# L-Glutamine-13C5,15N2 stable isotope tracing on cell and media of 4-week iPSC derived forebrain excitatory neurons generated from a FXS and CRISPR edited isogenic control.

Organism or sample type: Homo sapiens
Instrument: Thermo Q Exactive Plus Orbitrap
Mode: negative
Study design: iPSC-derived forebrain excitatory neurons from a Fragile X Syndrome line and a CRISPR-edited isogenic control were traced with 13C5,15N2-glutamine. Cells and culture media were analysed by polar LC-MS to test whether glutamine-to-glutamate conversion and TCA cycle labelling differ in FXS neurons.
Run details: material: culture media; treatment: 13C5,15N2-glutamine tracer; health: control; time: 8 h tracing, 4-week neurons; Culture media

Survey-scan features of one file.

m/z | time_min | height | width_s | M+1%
306.077 | 7.26 | 2.3e5 | 13 | -
150.886 | 7.26 | 2.2e5 | 20 | -
362.027 | 7.26 | 2.1e5 | 16 | -
217.059 | 7.26 | 1.5e5 | 9 | -
270.798 | 7.26 | 1.4e5 | 16 | -
257.925 | 7.26 | 1.3e5 | 13 | -
108.901 | 7.26 | 1.2e5 | 19 | -
190.892 | 7.26 | 1.1e5 | 10 | -
275.935 | 7.26 | 1.1e5 | 13 | -
210.842 | 7.26 | 1.1e5 | 17 | -
289.909 | 7.26 | 1.0e5 | 14 | -
388.023 | 7.26 | 8.7e4 | 14 | -
118.000 | 7.26 | 8.0e4 | 14 | -
208.845 | 7.26 | 7.7e4 | 17 | -
258.921 | 7.27 | 4.7e5 | 14 | -
234.921 | 7.27 | 1.4e5 | 14 | -
146.866 | 7.29 | 3.2e5 | 13 | -
174.946 | 7.29 | 1.9e5 | 13 | -
133.886 | 7.29 | 1.4e5 | 12 | -
148.863 | 7.29 | 1.1e5 | 13 | -
208.071 | 7.29 | 8.7e4 | 14 | -
286.880 | 7.29 | 8.3e4 | 10 | -
198.954 | 7.31 | 6.5e5 | 13 | -
78.958 | 7.31 | 3.6e5 | 13 | -
206.071 | 7.31 | 3.1e5 | 14 | -
310.902 | 7.31 | 2.9e5 | 10 | 20
252.942 | 7.31 | 2.1e5 | 12 | -
370.869 | 7.31 | 1.8e5 | 9 | 26
196.065 | 7.31 | 1.6e5 | 13 | -
197.957 | 7.31 | 1.5e5 | 12 | -
418.113 | 7.31 | 1.5e5 | 13 | -
366.886 | 7.31 | 1.4e5 | 12 | 17
234.931 | 7.31 | 7.8e4 | 13 | -
346.891 | 7.32 | 1.7e5 | 10 | 18
246.057 | 7.34 | 5.2e5 | 14 | 9
134.883 | 7.34 | 2.9e5 | 13 | -
233.924 | 7.34 | 2.3e5 | 14 | -
215.010 | 7.34 | 1.3e5 | 78 | -
132.945 | 7.34 | 1.3e5 | 12 | -
346.879 | 7.34 | 9.5e4 | 10 | 11
254.939 | 7.34 | 8.6e4 | 12 | -
199.953 | 7.34 | 7.2e4 | 12 | -
364.889 | 7.34 | 2.8e5 | 12 | 23
292.892 | 7.34 | 2.0e5 | 10 | -
112.984 | 7.36 | 6.6e5 | 17 | -
87.007 | 7.36 | 3.8e5 | 48 | -
144.869 | 7.36 | 3.3e5 | 7 | -
267.035 | 7.36 | 2.7e5 | 14 | -
268.801 | 7.36 | 2.4e5 | 14 | -
287.912 | 7.36 | 2.2e5 | 14 | -
176.056 | 7.36 | 2.2e5 | 13 | -
158.081 | 7.36 | 1.9e5 | 25 | -
102.018 | 7.36 | 1.4e5 | 22 | -
158.045 | 7.36 | 1.1e5 | 10 | -
268.902 | 7.36 | 1.1e5 | 16 | -
157.907 | 7.36 | 9.2e4 | 16 | -
192.889 | 7.36 | 9.1e4 | 10 | -
112.998 | 7.36 | 8.9e4 | 13 | -
259.921 | 7.36 | 8.8e4 | 13 | -
110.898 | 7.36 | 8.7e4 | 19 | -
266.039 | 7.36 | 7.3e4 | 13 | -
309.095 | 7.37 | 2.8e5 | 7 | -
287.050 | 7.37 | 1.4e5 | 16 | -
319.007 | 7.39 | 4.7e5 | 7 | -
164.839 | 7.39 | 4.4e5 | 17 | -
377.086 | 7.39 | 3.4e5 | 16 | 19
163.839 | 7.39 | 2.7e5 | 20 | -
165.836 | 7.39 | 2.5e5 | 20 | -
287.042 | 7.39 | 2.3e5 | 14 | 4
152.883 | 7.39 | 2.2e5 | 20 | -
441.001 | 7.39 | 1.7e5 | 13 | 27
166.834 | 7.39 | 1.7e5 | 17 | -
266.804 | 7.39 | 1.2e5 | 16 | -
249.024 | 7.39 | 1.2e5 | 14 | -
155.910 | 7.39 | 1.0e5 | 17 | -
223.028 | 7.39 | 8.9e4 | 16 | -
154.880 | 7.39 | 8.7e4 | 17 | -
243.045 | 7.39 | 7.3e4 | 13 | -
371.137 | 7.39 | 5.5e5 | 16 | 15
475.111 | 7.39 | 2.0e5 | 6 | 23
321.004 | 7.39 | 1.4e5 | 7 | -
318.010 | 7.39 | 1.2e5 | 6 | -
474.114 | 7.39 | 1.1e5 | 6 | -
280.104 | 7.39 | 9.5e4 | 13 | -
117.018 | 7.41 | 6.9e5 | 19 | -
275.054 | 7.41 | 6.5e5 | 14 | 8
191.019 | 7.41 | 5.5e5 | 13 | -
326.065 | 7.41 | 5.1e5 | 6 | 11
132.867 | 7.41 | 3.2e5 | 32 | -
105.018 | 7.41 | 2.8e5 | 25 | -
131.034 | 7.41 | 2.7e5 | 10 | -
192.066 | 7.41 | 2.6e5 | 23 | -
88.003 | 7.41 | 2.0e5 | 14 | -
247.040 | 7.41 | 1.9e5 | 17 | -
134.864 | 7.41 | 1.9e5 | 32 | -
209.066 | 7.41 | 1.3e5 | 19 | -
187.097 | 7.41 | 1.2e5 | 29 | -
473.095 | 7.41 | 9.6e4 | 4 | 28
239.077 | 7.41 | 9.4e4 | 20 | -
136.891 | 7.41 | 8.8e4 | 9 | -
472.099 | 7.41 | 8.8e4 | 3 | -
136.862 | 7.41 | 7.7e4 | 13 | -
132.056 | 7.43 | 5.7e5 | 10 | -
162.838 | 7.43 | 4.6e5 | 29 | -
116.034 | 7.43 | 2.3e5 | 25 | -
169.833 | 7.43 | 2.0e5 | 10 | -
136.050 | 7.43 | 1.9e5 | 7 | -
370.140 | 7.43 | 1.7e5 | 16 | -
171.831 | 7.43 | 1.2e5 | 9 | -
219.034 | 7.43 | 1.1e5 | 22 | -
126.030 | 7.43 | 8.5e4 | 16 | -
229.996 | 7.44 | 7.1e4 | 7 | -
197.807 | 7.46 | 5.5e5 | 10 | -
195.810 | 7.46 | 4.0e5 | 10 | -
199.804 | 7.46 | 2.7e5 | 10 | -
167.836 | 7.46 | 2.0e5 | 7 | -
164.835 | 7.46 | 1.3e5 | 9 | -
156.066 | 7.46 | 1.1e5 | 35 | -
366.058 | 7.48 | 7.6e4 | 6 | 26
293.011 | 7.51 | 3.0e5 | 10 | 7
217.037 | 7.51 | 1.9e5 | 35 | -
136.050 | 7.51 | 1.8e5 | 4 | -
370.125 | 7.51 | 1.6e5 | 18 | 23
255.822 | 7.51 | 1.4e5 | 4 | -
215.041 | 7.51 | 1.4e5 | 19 | -
203.053 | 7.51 | 9.4e4 | 6 | -
257.819 | 7.51 | 9.4e4 | 6 | -
74.023 | 7.53 | 5.6e5 | 16 | -
91.029 | 7.53 | 4.6e5 | 13 | -
295.007 | 7.53 | 9.7e4 | 12 | -
131.035 | 7.55 | 2.9e5 | 6 | -
368.125 | 7.55 | 2.8e5 | 16 | -
176.009 | 7.55 | 2.4e5 | 9 | -
178.006 | 7.55 | 9.5e4 | 6 | -
200.041 | 7.55 | 7.5e4 | 9 | -
118.044 | 7.58 | 8.6e4 | 11 | -
300.130 | 7.58 | 2.6e5 | 10 | 14
136.051 | 7.60 | 5.2e5 | 6 | -
118.040 | 7.60 | 4.9e5 | 10 | -
131.034 | 7.60 | 4.8e5 | 16 | -
122.035 | 7.60 | 4.5e5 | 19 | -
171.067 | 7.60 | 4.4e5 | 10 | -
92.024 | 7.60 | 4.2e5 | 19 | -
120.055 | 7.60 | 3.8e5 | 4 | -
200.053 | 7.60 | 3.6e5 | 11 | -
124.050 | 7.60 | 3.6e5 | 19 | -
159.067 | 7.60 | 3.3e5 | 12 | -
107.024 | 7.60 | 3.0e5 | 10 | -
108.019 | 7.60 | 2.6e5 | 6 | -
110.035 | 7.60 | 2.6e5 | 19 | -
90.008 | 7.60 | 2.4e5 | 13 | -
93.008 | 7.60 | 1.9e5 | 7 | -
146.071 | 7.60 | 1.8e5 | 10 | -
172.062 | 7.60 | 1.7e5 | 9 | -
160.051 | 7.60 | 1.5e5 | 12 | -
213.089 | 7.60 | 1.5e5 | 6 | -
146.035 | 7.60 | 1.5e5 | 9 | -
152.045 | 7.60 | 1.5e5 | 16 | -
216.089 | 7.60 | 1.5e5 | 10 | -
96.055 | 7.60 | 1.4e5 | 7 | -
134.071 | 7.60 | 1.4e5 | 9 | -
108.056 | 7.60 | 1.3e5 | 17 | -
166.061 | 7.60 | 1.2e5 | 14 | -
123.019 | 7.60 | 1.2e5 | 17 | -
184.062 | 7.60 | 1.1e5 | 17 | -
164.046 | 7.60 | 1.1e5 | 14 | -
214.073 | 7.60 | 1.1e5 | 9 | -
228.089 | 7.60 | 1.1e5 | 6 | -
141.016 | 7.60 | 1.0e5 | 24 | -
225.089 | 7.60 | 1.0e5 | 6 | -
200.093 | 7.60 | 1.0e5 | 9 | -
174.066 | 7.60 | 9.8e4 | 9 | -
203.093 | 7.60 | 9.8e4 | 14 | -
210.078 | 7.60 | 9.6e4 | 10 | -
212.094 | 7.60 | 9.5e4 | 7 | -
204.089 | 7.60 | 9.5e4 | 20 | -
119.060 | 7.60 | 9.4e4 | 16 | -
161.082 | 7.60 | 9.2e4 | 10 | -
165.077 | 7.60 | 8.9e4 | 16 | -
178.061 | 7.60 | 8.7e4 | 10 | -
158.071 | 7.60 | 8.5e4 | 7 | -
156.056 | 7.60 | 7.9e4 | 9 | -
98.035 | 7.60 | 7.8e4 | 7 | -
230.105 | 7.60 | 7.4e4 | 6 | -
191.093 | 7.60 | 7.4e4 | 9 | -
281.073 | 7.61 | 7.7e4 | 9 | -
259.091 | 7.63 | 7.4e5 | 8 | 9
72.008 | 7.63 | 2.2e5 | 13 | -
212.054 | 7.63 | 1.7e5 | 11 | -
292.017 | 7.63 | 1.3e5 | 10 | -
211.076 | 7.63 | 1.1e5 | 14 | -
186.038 | 7.63 | 7.3e4 | 9 | -
135.970 | 7.63 | 7.2e4 | 27 | -
306.100 | 7.65 | 6.4e5 | 11 | 13
353.090 | 7.65 | 1.9e5 | 11 | 15
305.104 | 7.65 | 1.6e5 | 10 | 21
373.129 | 7.65 | 1.3e5 | 7 | -
427.127 | 7.65 | 1.2e5 | 16 | -
119.047 | 7.65 | 9.5e4 | 11 | -
310.078 | 7.65 | 8.3e4 | 12 | -
